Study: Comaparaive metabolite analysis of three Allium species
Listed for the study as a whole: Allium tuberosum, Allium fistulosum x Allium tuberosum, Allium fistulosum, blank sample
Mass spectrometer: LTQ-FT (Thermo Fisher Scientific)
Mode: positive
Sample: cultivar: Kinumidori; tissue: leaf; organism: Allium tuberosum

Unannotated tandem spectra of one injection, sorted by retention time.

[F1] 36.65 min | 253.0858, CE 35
  [151.0703,100]
  [152.1778,7]
  [197.1554,7]
  [238.1627,13]
  [239.1326,8]

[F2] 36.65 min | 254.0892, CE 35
  [129.1620,11]
  [151.0898,100]
  [152.0727,74]
  [186.1791,6]
  [197.0911,6]
  [198.1161,10]
  [226.1597,10]
  [238.2731,11]
  [239.2325,20]
  [251.2638,4]

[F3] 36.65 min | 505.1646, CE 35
  [223.1647,6]
  [233.1380,5]
  [253.1058,71]
  [281.1305,10]
  [281.8157,6]
  [282.9933,20]
  [302.1891,7]
  [309.0135,5]
  [341.0266,9]
  [369.0983,11]
  [371.1324,5]
  [378.9655,10]
  [390.1615,10]
  [399.1741,6]
  [417.0337,12]
  [437.7262,8]
  [439.1241,6]
  [442.0170,5]
  [442.8144,7]
  [445.2790,9]
  [447.2938,7]
  [459.1794,7]
  [459.8625,6]
  [460.9571,6]
  [461.6982,13]
  [463.8011,6]
  [467.3753,8]
  [473.1181,33]
  [477.7992,8]
  [483.7896,5]
  [486.4226,35]
  [487.2169,23]
  [488.9854,100]
  [490.0325,13]
  [491.0938,19]
  [495.0761,30]

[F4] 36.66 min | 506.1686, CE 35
  [253.0911,100]
  [254.0654,93]
  [490.0494,6]

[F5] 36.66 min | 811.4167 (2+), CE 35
  [666.0438,12]
  [679.8321,23]
  [680.5329,27]
  [722.6754,11]
  [736.6015,100]
  [737.5701,15]
  [787.8748,8]
  [788.6800,12]
  [793.6655,7]
  [801.7615,6]
  [1065.5342,5]
  [1164.5452,14]
  [1165.5129,10]
  [1221.6450,6]
  [1222.6714,5]

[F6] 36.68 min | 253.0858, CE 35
  [129.0817,7]
  [151.1244,100]
  [225.1255,9]
  [238.2228,11]
  [239.1713,6]

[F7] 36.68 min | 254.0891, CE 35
  [129.1008,26]
  [151.1355,100]
  [152.0804,95]
  [155.0720,12]
  [166.1758,15]
  [167.1797,5]
  [167.9251,4]
  [170.1588,7]
  [183.1746,8]
  [195.0458,6]
  [212.1354,4]
  [226.2372,16]
  [239.2441,23]
  [239.9910,12]

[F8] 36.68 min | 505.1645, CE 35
  [178.1178,5]
  [205.0628,7]
  [213.1272,9]
  [220.8882,7]
  [252.2154,5]
  [253.0113,22]
  [282.1274,6]
  [283.1404,15]
  [302.2728,10]
  [306.9525,6]
  [314.2210,7]
  [330.4066,25]
  [338.2748,7]
  [349.4109,10]
  [389.3140,15]
  [391.3618,10]
  [395.9130,13]
  [398.8882,9]
  [401.1399,7]
  [406.8257,16]
  [407.4374,23]
  [431.1428,8]
  [441.8693,6]
  [444.9178,7]
  [461.3745,6]
  [462.5545,5]
  [473.1091,15]
  [476.7477,7]
  [483.8102,8]
  [485.9464,10]
  [487.2072,59]
  [487.8268,13]
  [489.0201,100]
  [489.9976,16]
  [490.8282,7]
  [495.7494,16]

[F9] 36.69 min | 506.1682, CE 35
  [253.0788,100]
  [254.0819,85]
  [474.1319,4]
  [488.2940,6]
  [489.1273,4]
  [489.9618,8]

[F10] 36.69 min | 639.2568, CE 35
  [253.1045,100]

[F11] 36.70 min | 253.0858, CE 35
  [129.1169,8]
  [151.0932,100]
  [152.1462,9]
  [179.0530,8]
  [225.2257,8]
  [238.1840,10]
  [239.2086,7]

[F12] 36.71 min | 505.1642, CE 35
  [253.1388,100]
  [487.0816,10]
  [488.9989,10]

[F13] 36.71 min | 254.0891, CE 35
  [130.0037,9]
  [151.0282,100]
  [152.0463,75]
  [153.0184,6]
  [183.0090,4]
  [186.2229,5]
  [226.1120,19]
  [238.9494,34]

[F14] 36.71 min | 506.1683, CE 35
  [253.0747,100]
  [254.1266,91]
  [474.1059,5]
  [487.2725,4]
  [488.8537,5]
  [489.9222,8]

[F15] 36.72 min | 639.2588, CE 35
  [253.1209,100]

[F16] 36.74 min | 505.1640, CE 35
  [253.1616,100]
  [303.3583,6]
  [340.2228,4]
  [486.5533,8]
  [487.2558,13]
  [489.0214,12]
  [491.2355,5]

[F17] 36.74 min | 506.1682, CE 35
  [253.1281,93]
  [254.1329,100]
  [487.2405,8]
  [488.4813,6]
  [489.8672,10]

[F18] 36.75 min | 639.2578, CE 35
  [253.0784,100]

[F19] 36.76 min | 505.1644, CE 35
  [171.1246,11]
  [221.0975,8]
  [227.0706,14]
  [253.0240,20]
  [281.1710,20]
  [283.0387,56]
  [299.2595,18]
  [337.0714,34]
  [349.3878,12]
  [353.3116,15]
  [384.1539,6]
  [393.3635,16]
  [401.0040,14]
  [415.0367,18]
  [415.9083,18]
  [416.9544,14]
  [430.7400,5]
  [435.3514,13]
  [441.4596,21]
  [444.2989,23]
  [450.0642,17]
  [451.7857,6]
  [459.2290,7]
  [460.0628,7]
  [462.3236,17]
  [463.7453,26]
  [473.1451,21]
  [477.0895,24]
  [477.8993,8]
  [478.8008,16]
  [484.3782,9]
  [486.5335,70]
  [487.3460,64]
  [489.0438,100]
  [490.0184,21]
  [495.6589,32]

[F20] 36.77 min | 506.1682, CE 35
  [253.0429,100]
  [254.1011,82]

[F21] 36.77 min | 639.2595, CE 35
  [253.1574,100]

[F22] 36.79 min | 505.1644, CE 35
  [193.1759,8]
  [211.1913,7]
  [253.0389,14]
  [263.1203,8]
  [265.0869,9]
  [283.1872,37]
  [285.0409,8]
  [299.8193,8]
  [304.3241,14]
  [305.2054,9]
  [317.2720,6]
  [341.9622,8]
  [342.7872,11]
  [357.0995,8]
  [360.0007,7]
  [366.9977,7]
  [398.9260,14]
  [401.0899,15]
  [403.4221,7]
  [417.2214,10]
  [429.2175,13]
  [442.1842,22]
  [445.6965,10]
  [446.9041,10]
  [451.1649,8]
  [461.6989,9]
  [472.3542,18]
  [473.1801,26]
  [474.1876,22]
  [475.7447,12]
  [478.5340,7]
  [481.3800,12]
  [486.4361,46]
  [487.3244,72]
  [488.9920,100]
  [489.8477,15]

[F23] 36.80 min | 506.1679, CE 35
  [227.0800,11]
  [248.9694,5]
  [253.0770,90]
  [254.1274,100]
  [282.0952,5]
  [300.1472,5]
  [303.2358,13]
  [304.3199,6]
  [308.1652,8]
  [339.3939,7]
  [350.2842,6]
  [384.7166,9]
  [407.1515,24]
  [414.1349,7]
  [415.1252,10]
  [425.0572,9]
  [433.9986,5]
  [443.0198,7]
  [449.3567,5]
  [450.3293,6]
  [459.9676,13]
  [461.2379,11]
  [463.2440,5]
  [464.1886,8]
  [465.0167,7]
  [473.1599,7]
  [473.9316,15]
  [474.7924,6]
  [478.0708,10]
  [487.1898,28]
  [488.2984,47]
  [489.1960,7]
  [490.0366,31]
  [490.9252,9]
  [491.7867,9]
  [497.5900,8]

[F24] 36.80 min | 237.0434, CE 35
  [86.0962,100]
  [87.1105,56]
  [166.0972,16]

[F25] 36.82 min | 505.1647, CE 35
  [155.1065,7]
  [244.2887,7]
  [248.9649,11]
  [251.2227,10]
  [253.0190,24]
  [264.7486,8]
  [269.2008,11]
  [279.1806,9]
  [283.3336,24]
  [302.7936,21]
  [309.0466,10]
  [309.7134,9]
  [321.9490,9]
  [368.8391,8]
  [390.0730,13]
  [393.1319,12]
  [401.2023,19]
  [407.2132,8]
  [412.8282,8]
  [415.0980,17]
  [425.2256,10]
  [442.0013,24]
  [445.2851,7]
  [459.2034,9]
  [463.6873,14]
  [469.5690,14]
  [472.9805,84]
  [474.2378,10]
  [474.8795,11]
  [477.9743,7]
  [486.2989,50]
  [487.0139,27]
  [488.8499,100]
  [489.8773,29]
  [491.0366,27]
  [494.5522,13]

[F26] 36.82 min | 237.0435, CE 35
  [86.1227,100]
  [87.1228,54]
  [166.1741,13]

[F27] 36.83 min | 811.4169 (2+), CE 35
  [665.8834,8]
  [666.5325,9]
  [679.8027,27]
  [680.4166,26]
  [681.0521,8]
  [722.5732,14]
  [727.7806,6]
  [736.5967,100]
  [737.5145,22]
  [788.1663,22]
  [793.5698,10]
  [801.7311,5]
  [1065.6294,7]
  [1066.5475,6]
  [1164.5457,17]
  [1165.5327,13]
  [1221.5773,6]
  [1222.5815,5]

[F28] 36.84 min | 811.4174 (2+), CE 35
  [665.8320,9]
  [666.5671,7]
  [680.0841,49]
  [680.8955,9]
  [722.3456,6]
  [723.0357,11]
  [727.6732,5]
  [736.5966,100]
  [737.5053,25]
  [787.9467,13]
  [788.6335,11]
  [793.5787,8]
  [801.7095,5]
  [1065.5029,8]
  [1066.4410,5]
  [1164.5444,18]
  [1165.5739,10]
  [1221.6259,7]
  [1222.6310,5]

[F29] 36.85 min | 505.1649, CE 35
  [253.0823,12]
  [281.1739,31]
  [283.0792,10]
  [303.2457,21]
  [304.2785,11]
  [314.0211,6]
  [323.2155,11]
  [347.1180,9]
  [379.2136,8]
  [383.2150,15]
  [385.4730,21]
  [399.2391,15]
  [401.1626,32]
  [406.0847,33]
  [408.2606,6]
  [416.9976,6]
  [424.9781,7]
  [425.8832,11]
  [430.9335,8]
  [433.8972,9]
  [440.0404,9]
  [443.2923,6]
  [445.0858,7]
  [456.6963,12]
  [459.1107,14]
  [461.3186,16]
  [462.1814,8]
  [467.2183,8]
  [469.2160,7]
  [472.7215,45]
  [473.4937,8]
  [486.4638,21]
  [487.2884,39]
  [488.4257,21]
  [489.0555,100]
  [489.9654,25]

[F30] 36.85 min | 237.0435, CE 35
  [86.1092,100]
  [166.1207,20]

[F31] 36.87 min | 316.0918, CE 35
  [280.1827,12]
  [298.1845,100]

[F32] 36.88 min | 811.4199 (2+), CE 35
  [666.0804,15]
  [680.0667,48]
  [681.0065,10]
  [722.3835,10]
  [723.1824,8]
  [736.5762,100]
  [737.4870,21]
  [788.1575,19]
  [789.0223,7]
  [793.7042,9]
  [801.6841,6]
  [994.5364,4]
  [1065.5913,8]
  [1164.5519,14]
  [1165.5095,10]
  [1221.6003,7]
  [1222.6067,4]

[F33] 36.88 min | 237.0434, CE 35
  [86.1044,100]
  [87.1236,59]
  [166.0198,12]

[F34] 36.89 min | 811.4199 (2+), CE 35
  [666.0741,27]
  [680.1251,87]
  [681.0595,15]
  [722.6270,27]
  [723.4609,7]
  [727.6964,7]
  [736.3550,93]
  [737.0449,100]
  [738.0048,6]
  [787.9033,18]
  [788.5696,23]
  [793.1761,12]
  [794.0076,10]
  [801.4566,6]
  [802.1046,8]
  [994.4329,7]
  [1065.4514,14]
  [1066.5288,9]
  [1164.5781,28]
  [1165.6261,17]
  [1221.5571,10]
  [1222.5261,9]

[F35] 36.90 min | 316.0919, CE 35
  [260.9702,5]
  [263.3011,5]
  [298.2088,100]

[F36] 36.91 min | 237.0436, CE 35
  [87.0972,100]
  [151.1437,6]
  [166.1458,29]

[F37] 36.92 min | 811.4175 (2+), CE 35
  [666.0877,12]
  [679.8718,28]
  [680.5660,27]
  [722.6566,14]
  [727.9804,6]
  [736.5842,100]
  [737.4228,15]
  [787.8505,10]
  [788.5889,11]
  [793.1926,7]
  [801.7084,6]
  [1065.4852,8]
  [1066.4768,5]
  [1164.5066,15]
  [1165.5264,10]
  [1221.6378,7]
  [1222.5752,4]

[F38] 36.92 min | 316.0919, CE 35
  [133.1210,4]
  [260.8871,8]
  [273.0998,7]
  [280.2986,9]
  [288.3601,5]
  [298.2881,100]
  [307.2587,12]

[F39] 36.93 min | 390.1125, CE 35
  [164.2029,15]
  [165.1216,21]
  [251.9027,9]
  [255.2971,9]
  [265.1659,7]
  [275.0780,8]
  [287.0679,6]
  [303.1452,100]
  [307.9311,91]
  [308.7327,9]
  [318.3135,4]
  [322.0555,11]
  [325.8751,7]
  [327.1464,9]
  [330.2207,9]
  [331.9653,9]
  [334.0207,5]
  [335.2629,28]
  [336.2774,5]
  [343.0542,12]
  [346.2964,8]
  [349.0998,12]
  [354.2390,10]
  [358.9817,16]
  [359.7674,5]
  [361.0936,5]
  [363.7324,11]
  [369.2013,4]
  [371.2267,23]
  [372.2658,45]
  [373.1118,4]
  [375.0043,22]
  [376.1544,8]
  [378.1571,9]
  [380.2883,9]
  [381.3904,10]

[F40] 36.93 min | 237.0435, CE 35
  [86.0726,100]
  [87.1076,62]
  [166.1771,10]
